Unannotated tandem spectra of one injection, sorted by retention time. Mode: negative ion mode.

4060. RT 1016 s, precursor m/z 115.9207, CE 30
54.438 84
66.822 82
70.736 75
86.750 81
89.361 90
92.222 87
109.141 100

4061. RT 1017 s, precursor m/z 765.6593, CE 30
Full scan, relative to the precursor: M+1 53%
68.898 5
70.002 9
84.009 100
118.075 6
383.354 7
680.621 71
681.623 8

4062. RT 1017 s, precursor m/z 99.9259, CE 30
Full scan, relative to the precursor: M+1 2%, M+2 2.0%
99.926 100

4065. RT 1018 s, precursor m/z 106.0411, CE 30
62.624 100
64.453 94
73.650 90

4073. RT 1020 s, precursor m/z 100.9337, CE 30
54.976 100
62.660 100
97.529 89

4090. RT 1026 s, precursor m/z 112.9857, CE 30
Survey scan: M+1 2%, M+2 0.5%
57.591 98
58.412 95
102.228 100

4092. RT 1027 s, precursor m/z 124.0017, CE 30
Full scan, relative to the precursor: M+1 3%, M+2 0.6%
88.145 100
89.587 90

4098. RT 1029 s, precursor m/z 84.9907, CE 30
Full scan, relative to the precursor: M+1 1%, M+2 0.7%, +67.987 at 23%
63.680 60
70.452 100
83.237 60

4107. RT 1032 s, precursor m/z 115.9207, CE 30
50.826 79
51.088 100
53.805 81

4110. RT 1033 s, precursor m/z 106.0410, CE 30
60.532 100

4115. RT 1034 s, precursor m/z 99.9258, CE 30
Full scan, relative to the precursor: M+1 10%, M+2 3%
58.127 1
69.255 1
69.997 2
78.429 1
90.267 1
99.926 100

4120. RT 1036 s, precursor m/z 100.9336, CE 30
56.287 90
87.298 90
94.436 100
95.388 93

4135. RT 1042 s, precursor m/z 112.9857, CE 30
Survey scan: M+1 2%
58.086 97
79.527 100

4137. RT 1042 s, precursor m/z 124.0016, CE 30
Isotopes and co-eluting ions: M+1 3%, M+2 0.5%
51.390 95
95.187 100
96.393 96
97.440 100
98.546 93
99.843 97
111.489 95

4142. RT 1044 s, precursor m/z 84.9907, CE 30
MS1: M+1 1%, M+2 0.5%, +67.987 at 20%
55.846 68
70.453 100

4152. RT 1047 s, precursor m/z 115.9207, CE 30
50.771 83
58.177 78
61.828 83
62.399 82
63.706 85
64.154 94
71.840 78
73.659 100
82.866 93
97.442 82
108.866 93

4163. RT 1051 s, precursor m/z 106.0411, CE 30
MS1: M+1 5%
88.057 100

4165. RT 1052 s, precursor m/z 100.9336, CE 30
55.918 70
59.420 60
64.603 65
65.863 100
71.410 73
72.486 71
80.009 71
85.718 70
94.150 64

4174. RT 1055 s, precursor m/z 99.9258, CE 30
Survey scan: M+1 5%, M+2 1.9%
69.998 2
72.988 1
72.993 1
99.926 100

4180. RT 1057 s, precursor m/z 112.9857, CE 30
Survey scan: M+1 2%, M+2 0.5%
96.675 100

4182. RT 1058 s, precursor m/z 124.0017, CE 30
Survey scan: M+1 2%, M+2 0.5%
71.320 100
90.159 83
98.756 80
99.986 69
110.386 95
113.246 87

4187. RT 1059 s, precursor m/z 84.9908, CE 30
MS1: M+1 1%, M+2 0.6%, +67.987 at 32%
66.904 57
69.886 100
73.846 50
77.275 57

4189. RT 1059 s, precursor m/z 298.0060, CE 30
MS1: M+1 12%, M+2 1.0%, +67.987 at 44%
56.996 71
80.012 22
123.159 14
124.002 83
145.983 100
167.992 18
189.974 39
191.009 19

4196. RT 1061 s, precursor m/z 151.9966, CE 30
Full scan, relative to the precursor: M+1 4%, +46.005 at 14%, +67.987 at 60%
68.137 89
92.857 92
97.441 91
137.492 100
149.889 99

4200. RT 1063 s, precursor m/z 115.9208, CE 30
59.995 64
64.471 81
97.441 100
103.182 68

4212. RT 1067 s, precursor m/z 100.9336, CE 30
52.889 100
73.930 91
75.856 75
97.437 93

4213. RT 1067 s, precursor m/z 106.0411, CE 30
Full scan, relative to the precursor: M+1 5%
53.447 89
58.318 92
60.097 89
63.544 94
65.500 86
68.191 100
89.612 91

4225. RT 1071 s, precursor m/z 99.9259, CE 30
56.044 1
77.017 1
99.926 100

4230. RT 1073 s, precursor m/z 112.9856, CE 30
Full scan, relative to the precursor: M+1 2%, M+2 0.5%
57.603 98
89.007 100

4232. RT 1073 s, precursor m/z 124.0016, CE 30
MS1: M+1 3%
54.621 100
56.223 76
56.274 88
73.423 83
78.165 81
88.145 84

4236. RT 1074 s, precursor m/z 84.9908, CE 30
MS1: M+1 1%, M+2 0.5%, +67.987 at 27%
55.449 75
70.452 100
77.083 70

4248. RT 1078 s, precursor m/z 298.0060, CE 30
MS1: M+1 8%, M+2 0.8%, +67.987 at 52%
56.996 68
61.019 7
77.882 8
80.012 27
81.882 8
100.985 9
109.862 8
124.002 60
139.817 9
145.983 100
167.992 13
189.974 16
191.008 18
206.948 8
207.984 11
212.990 17

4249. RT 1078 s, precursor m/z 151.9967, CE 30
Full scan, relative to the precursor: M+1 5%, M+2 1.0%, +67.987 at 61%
63.924 49
84.009 73
84.991 100
133.955 58

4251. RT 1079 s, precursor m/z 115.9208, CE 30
68.097 86
68.162 89
68.519 91
80.571 82
97.438 100
100.835 100

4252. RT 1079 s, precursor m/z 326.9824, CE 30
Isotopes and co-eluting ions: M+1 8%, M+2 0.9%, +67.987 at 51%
56.996 100
80.012 22
84.991 16
124.002 61
167.992 24
173.979 49
191.008 17
191.990 18
241.967 33

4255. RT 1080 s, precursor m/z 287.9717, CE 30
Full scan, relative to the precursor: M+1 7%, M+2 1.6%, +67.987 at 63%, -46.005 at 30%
84.991 100
112.986 7
128.981 6
151.996 12
152.979 6

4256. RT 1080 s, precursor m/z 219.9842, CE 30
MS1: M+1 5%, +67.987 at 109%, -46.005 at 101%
56.996 6
58.991 9
84.009 10
84.991 100
112.985 23
152.978 10

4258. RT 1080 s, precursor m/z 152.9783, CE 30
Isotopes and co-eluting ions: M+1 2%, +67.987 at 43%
56.667 70
70.822 89
85.100 75
109.514 76
112.986 100

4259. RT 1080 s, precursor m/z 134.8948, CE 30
69.791 20
97.440 19
112.441 13
130.533 15
134.895 100

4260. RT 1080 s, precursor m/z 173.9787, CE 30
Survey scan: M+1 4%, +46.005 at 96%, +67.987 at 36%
56.996 99
68.902 40
81.991 16
83.001 23
99.926 100
100.934 12
115.921 86
116.928 82
173.979 16

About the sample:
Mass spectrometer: Thermo Scientific Q Exactive Plus
